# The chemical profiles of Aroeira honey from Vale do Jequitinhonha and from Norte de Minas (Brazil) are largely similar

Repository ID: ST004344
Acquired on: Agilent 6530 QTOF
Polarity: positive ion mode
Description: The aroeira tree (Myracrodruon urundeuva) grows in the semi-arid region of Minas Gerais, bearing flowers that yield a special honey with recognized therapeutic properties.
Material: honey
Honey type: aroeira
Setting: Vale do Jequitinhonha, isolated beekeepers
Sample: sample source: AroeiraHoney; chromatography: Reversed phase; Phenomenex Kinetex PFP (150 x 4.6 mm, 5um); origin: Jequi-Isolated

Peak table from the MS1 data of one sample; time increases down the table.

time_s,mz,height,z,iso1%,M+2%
144,405.051,3.2e3,-,-,-
144,290.124,3.2e3,-,-,-
144,169.009,2.8e3,-,-,-
144,449.004,2.3e3,-,-,-
144,387.041,2.0e3,-,-,-
144,349.072,1.9e3,-,-,-
144,140.023,1.9e3,-,-,-
144,199.020,1.8e3,-,-,-
144,462.175,1.6e3,-,-,-
144,126.970,1.6e3,-,-,-
144,241.026,1.5e3,-,-,-
144,271.039,1.2e3,-,-,-
144,316.103,1.2e3,-,-,-
144,207.029,1.1e3,-,-,-
144,369.029,1.1e3,-,-,-
144,399.088,1.1e3,-,-,-
144,138.057,9.8e2,-,-,-
145,161.028,3.7e3,-,-,-
145,172.061,2.6e3,-,-,-
145,202.071,2.6e3,-,-,-
145,290.082,2.3e3,-,-,-
145,495.018,2.1e3,-,-,-
145,112.041,1.9e3,-,-,-
145,395.117,1.7e3,-,-,-
145,118.050,1.6e3,-,-,-
145,470.187,1.1e3,-,-,-
145,410.166,9.4e2,-,-,-
145,261.028,3.6e3,-,-,-
145,370.590,3.6e3,-,-,-
145,361.085,3.3e3,-,-,-
145,337.022,2.6e3,-,-,-
145,245.055,2.5e3,-,-,-
145,739.157,2.3e3,-,-,-
145,549.093,2.1e3,-,-,-
145,704.715,2.0e3,-,-,-
145,264.076,1.9e3,-,-,-
145,622.169,1.8e3,-,-,-
145,821.162,1.6e3,-,-,-
145,499.074,1.4e3,-,-,-
145,184.060,1.2e3,-,-,-
145,549.151,1.1e3,-,-,-
145,349.133,1.1e3,-,-,-
145,106.051,1.0e3,-,-,-
146,270.065,3.4e3,-,-,-
146,295.115,2.3e3,-,-,-
146,776.738,2.3e3,2,61,-
146,430.157,2.1e3,-,-,-
146,110.013,1.5e3,-,-,-
146,436.139,1.4e3,-,-,-
146,703.193,1.4e3,-,-,-
146,606.696,9.3e2,-,-,-
146,124.992,2.7e3,-,-,-
146,294.119,2.5e3,-,-,-
146,132.065,2.4e3,-,-,-
146,152.023,1.8e3,-,-,-
147,857.261,3.7e3,2,56,-
147,146.023,3.6e3,-,-,-
147,161.068,2.7e3,-,-,-
147,938.286,1.7e3,-,-,-
147,1109.343,1.2e3,2,85,-
147,865.248,1.2e3,1,85,-
147,129.053,3.2e3,-,-,-
147,487.175,2.0e3,-,-,-
147,171.038,2.0e3,-,-,-
147,1019.312,1.8e3,2,65,-
147,173.030,1.6e3,-,-,-
147,345.059,1.6e3,-,-,-
147,929.282,1.4e3,-,-,-
147,648.238,9.7e2,-,-,-
148,102.092,3.1e3,-,-,-
148,263.064,3.0e3,-,-,-
148,848.253,2.3e3,2,72,-
148,103.039,2.0e3,-,-,-
148,245.113,1.9e3,-,-,-
148,126.056,1.9e3,-,-,-
148,434.622,1.6e3,-,-,-
148,175.040,1.5e3,-,-,-
148,444.633,1.4e3,-,-,-
148,170.083,1.4e3,-,-,-
148,142.051,1.3e3,-,-,-
148,849.246,1.2e3,-,-,-
148,182.997,3.6e3,-,-,-
148,238.073,3.6e3,-,-,-
148,137.021,3.2e3,-,-,-
148,152.987,2.4e3,-,-,-
148,114.056,2.4e3,-,-,-
148,515.144,2.3e3,-,-,-
148,510.226,2.2e3,-,-,-
148,183.064,2.1e3,-,-,-
148,261.031,1.9e3,-,-,-
148,101.007,1.8e3,-,-,-
148,345.101,1.7e3,-,-,-
148,113.072,1.6e3,-,-,-
148,677.199,1.3e3,-,-,-
148,198.097,1.3e3,-,-,-
148,686.705,1.3e3,-,-,-
148,442.104,9.8e2,-,-,-
149,147.076,3.2e3,-,-,-
149,101.024,3.2e3,-,-,-
149,489.101,3.2e3,-,-,-
